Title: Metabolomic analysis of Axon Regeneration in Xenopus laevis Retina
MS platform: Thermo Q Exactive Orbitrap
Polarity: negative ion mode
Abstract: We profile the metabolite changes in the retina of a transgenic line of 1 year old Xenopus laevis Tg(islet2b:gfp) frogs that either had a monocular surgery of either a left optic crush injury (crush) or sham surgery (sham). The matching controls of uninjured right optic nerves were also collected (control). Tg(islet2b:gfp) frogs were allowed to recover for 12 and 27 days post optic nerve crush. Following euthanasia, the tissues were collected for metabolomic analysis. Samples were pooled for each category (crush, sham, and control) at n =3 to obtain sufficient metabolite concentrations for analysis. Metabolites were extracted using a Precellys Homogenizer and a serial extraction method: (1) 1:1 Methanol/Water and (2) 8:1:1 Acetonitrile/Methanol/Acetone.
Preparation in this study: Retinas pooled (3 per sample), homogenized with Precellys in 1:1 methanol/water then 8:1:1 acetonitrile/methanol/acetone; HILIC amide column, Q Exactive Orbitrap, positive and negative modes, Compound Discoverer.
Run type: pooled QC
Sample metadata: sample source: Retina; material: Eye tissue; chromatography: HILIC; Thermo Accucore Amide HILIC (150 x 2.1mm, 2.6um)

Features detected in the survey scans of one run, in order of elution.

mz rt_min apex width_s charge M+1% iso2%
119.993 3.71 6.7e3 4 - - -
91.012 3.75 5.7e3 7 - - -
138.859 3.80 3.9e4 6 - - -
128.959 3.80 3.6e4 3 - - -
158.977 3.80 5.0e3 3 - - -
144.991 3.83 1.9e4 6 - - -
134.863 3.83 8.2e3 6 - - -
187.860 3.85 1.5e4 6 - - -
157.871 3.90 3.6e4 7 - - -
267.954 3.90 1.2e4 6 - - -
172.094 3.90 1.2e4 24 - - -
218.087 3.90 9.4e3 4 - - -
132.864 3.90 7.1e3 6 - - -
339.200 3.90 6.2e3 8 - - -
161.071 3.90 4.3e3 10 - - -
130.956 3.92 1.2e4 7 - - -
313.080 3.92 6.3e3 13 - - -
184.019 3.92 4.5e3 9 - - -
221.800 3.94 8.2e4 4 - - -
223.798 3.94 7.9e4 4 1 20 44
186.001 3.94 7.9e4 4 - - -
157.872 3.94 7.4e4 4 - - -
156.056 3.94 7.4e4 5 1 6 -
246.125 3.94 7.3e4 6 1 15 -
232.109 3.94 7.0e4 8 1 12 -
125.898 3.94 6.6e4 5 - - -
612.331 3.94 5.9e4 18 1 32 -
421.227 3.94 5.7e4 8 1 18 -
204.944 3.94 5.4e4 4 - - -
231.932 3.94 5.3e4 6 - - -
196.047 3.94 5.0e4 7 - - -
107.993 3.94 4.6e4 9 - - -
180.973 3.94 4.4e4 5 - - -
176.817 3.94 4.3e4 4 - - -
178.815 3.94 4.3e4 5 - - -
206.013 3.94 4.3e4 8 - - -
144.991 3.94 4.2e4 39 - - -
179.902 3.94 4.0e4 5 - - -
345.184 3.94 4.0e4 5 1 29 -
151.025 3.94 3.9e4 4 - - -
139.001 3.94 3.8e4 4 - - -
126.935 3.94 3.8e4 8 - - -
127.896 3.94 3.5e4 4 - - -
566.347 3.94 3.5e4 16 - - -
298.097 3.94 3.4e4 7 - - -
157.870 3.94 3.4e4 5 - - -
114.016 3.94 3.3e4 13 - - -
386.075 3.94 3.2e4 5 - - -
162.902 3.94 3.1e4 4 - - -
245.947 3.94 3.0e4 6 - - -
293.090 3.94 2.9e4 4 - - -
135.075 3.94 2.9e4 9 - - -
159.869 3.94 2.8e4 4 - - -
264.136 3.94 2.7e4 13 - - -
293.176 3.94 2.6e4 5 - - -
164.004 3.94 2.6e4 3 - - -
188.933 3.94 2.6e4 4 - - -
219.091 3.94 2.5e4 6 - - -
321.103 3.94 2.5e4 8 - - -
182.022 3.94 2.5e4 8 - - -
128.932 3.94 2.4e4 5 - - -
142.896 3.94 2.3e4 4 - - -
287.152 3.94 2.3e4 4 - - -
88.003 3.94 2.2e4 10 - - -
284.081 3.94 2.2e4 8 - - -
538.316 3.94 2.2e4 9 - - -
89.023 3.94 2.1e4 8 - - -
307.961 3.94 2.1e4 5 - - -
118.014 3.94 2.1e4 6 - - -
75.008 3.94 1.8e4 5 - - -
129.055 3.94 1.8e4 5 - - -
192.051 3.94 1.7e4 4 - - -
270.065 3.94 1.7e4 6 - - -
182.988 3.94 1.7e4 18 - - -
267.074 3.94 1.6e4 8 - - -
115.003 3.94 1.5e4 5 - - -
102.956 3.94 1.5e4 5 - - -
249.942 3.94 1.5e4 6 - - -
339.233 3.94 1.5e4 6 - - -
178.017 3.94 1.4e4 5 - - -
194.915 3.94 1.3e4 7 - - -
191.855 3.94 1.3e4 6 - - -
594.323 3.94 1.3e4 6 - - -
268.076 3.94 1.3e4 5 - - -
119.993 3.94 1.2e4 12 - - -
185.865 3.94 1.2e4 6 - - -
263.115 3.94 1.2e4 6 - - -
325.108 3.94 1.2e4 10 - - -
118.930 3.94 1.2e4 7 - - -
117.018 3.94 1.2e4 10 - - -
129.018 3.94 1.1e4 6 - - -
121.003 3.94 1.1e4 6 - - -
309.102 3.94 1.1e4 15 - - -
352.073 3.94 1.1e4 7 - - -
227.794 3.94 1.1e4 9 - - -
118.004 3.94 1.1e4 10 - - -
105.959 3.94 1.1e4 15 - - -
318.088 3.94 1.1e4 6 - - -
194.924 3.94 1.1e4 6 - - -
107.985 3.94 1.1e4 6 - - -
187.018 3.94 1.1e4 4 - - -
238.858 3.94 1.0e4 10 - - -
260.039 3.94 9.9e3 5 - - -
110.999 3.94 9.8e3 8 - - -
160.007 3.94 9.8e3 6 - - -
158.072 3.94 9.7e3 6 - - -
191.928 3.94 9.5e3 6 - - -
98.906 3.94 9.5e3 3 - - -
184.886 3.94 9.2e3 4 - - -
257.047 3.94 8.8e3 6 - - -
308.172 3.94 8.8e3 8 - - -
312.973 3.94 8.0e3 6 - - -
236.081 3.94 7.9e3 12 - - -
140.985 3.94 7.9e3 5 - - -
144.056 3.94 7.5e3 7 - - -
272.063 3.94 7.4e3 4 - - -
257.919 3.94 7.3e3 8 - - -
131.035 3.94 7.2e3 9 - - -
300.093 3.94 7.0e3 8 - - -
209.004 3.94 6.5e3 9 - - -
103.014 3.94 6.3e3 7 - - -
87.726 3.94 5.9e3 6 - - -
144.893 3.94 5.8e3 4 - - -
252.015 3.94 5.7e3 5 - - -
541.335 3.94 5.6e3 9 - - -
368.084 3.94 5.3e3 9 - - -
588.332 3.94 5.2e3 9 - - -
126.921 3.94 4.7e3 7 - - -
116.034 3.94 4.1e3 14 - - -
260.141 3.96 6.5e4 6 1 22 -
391.189 3.96 6.5e4 7 1 25 -
68.994 3.96 4.5e4 23 - - -
248.961 3.96 3.8e4 6 - - -
182.896 3.96 3.6e4 5 - - -
328.128 3.96 3.3e4 5 - - -
158.978 3.96 2.9e4 8 - - -
126.880 3.96 2.7e4 6 - - -
228.994 3.96 2.5e4 12 - - -
305.964 3.96 2.3e4 5 - - -
300.097 3.96 2.0e4 5 - - -
145.941 3.96 2.0e4 5 - - -
128.877 3.96 1.9e4 5 - - -
277.131 3.96 1.9e4 7 - - -
336.078 3.96 1.9e4 5 - - -
258.916 3.96 1.6e4 4 - - -
230.007 3.96 1.6e4 5 - - -
314.113 3.96 1.5e4 6 - - -
203.947 3.96 1.5e4 4 - - -
249.099 3.96 1.4e4 5 - - -
174.864 3.96 1.3e4 8 - - -
316.948 3.96 1.2e4 8 - - -
129.975 3.96 9.9e3 15 - - -
207.918 3.96 9.6e3 5 - - -
300.031 3.96 9.2e3 10 - - -
408.179 3.96 9.0e3 5 - - -
138.005 3.96 8.7e3 5 - - -
258.985 3.96 8.6e3 55 - - -
183.920 3.96 8.5e3 6 - - -
178.904 3.96 7.7e3 6 - - -
146.045 3.96 6.3e3 12 - - -
164.102 3.96 6.1e3 23 - - -
209.041 3.96 5.9e3 4 - - -
332.123 3.96 5.2e3 6 - - -
528.287 3.96 5.1e3 8 - - -
526.285 3.96 5.1e3 10 - - -
302.092 3.96 4.9e3 9 - - -
157.063 3.96 4.5e3 9 - - -
172.092 3.97 4.3e4 9 - - -
260.104 3.97 1.1e4 7 - - -
172.080 3.97 1.0e4 6 - - -
172.026 3.97 8.3e3 9 - - -
172.090 4.01 6.0e4 20 - - -
540.331 4.01 1.8e4 20 - - -
87.008 4.01 1.3e4 12 - - -
567.350 4.01 1.3e4 14 - - -
172.111 4.01 1.2e4 7 - - -
218.099 4.01 1.1e4 8 - - -
138.019 4.01 1.0e4 17 - - -
268.182 4.01 9.0e3 9 - - -
518.075 4.01 8.1e3 8 - - -
117.055 4.01 7.4e3 10 - - -
878.499 4.01 7.2e3 14 - - -
111.019 4.01 7.0e3 10 - - -
539.319 4.01 6.5e3 9 - - -
303.051 4.01 6.4e3 9 - - -
135.029 4.01 5.6e3 14 - - -
94.989 4.01 5.3e3 9 - - -
187.097 4.01 5.3e3 6 - - -
124.923 4.01 4.8e3 15 - - -
789.494 4.04 8.7e3 13 - - -
87.724 4.04 7.1e3 15 - - -
84.008 4.06 7.5e3 22 - - -
87.725 4.06 5.3e3 4 - - -
197.802 4.08 3.9e4 10 - - -
197.800 4.08 2.1e4 15 - - -
789.479 4.08 1.0e4 7 - - -
311.169 4.08 9.5e3 22 - - -
208.934 4.08 7.5e3 12 - - -
105.017 4.08 6.0e3 20 - - -
131.990 4.08 5.9e3 7 - - -
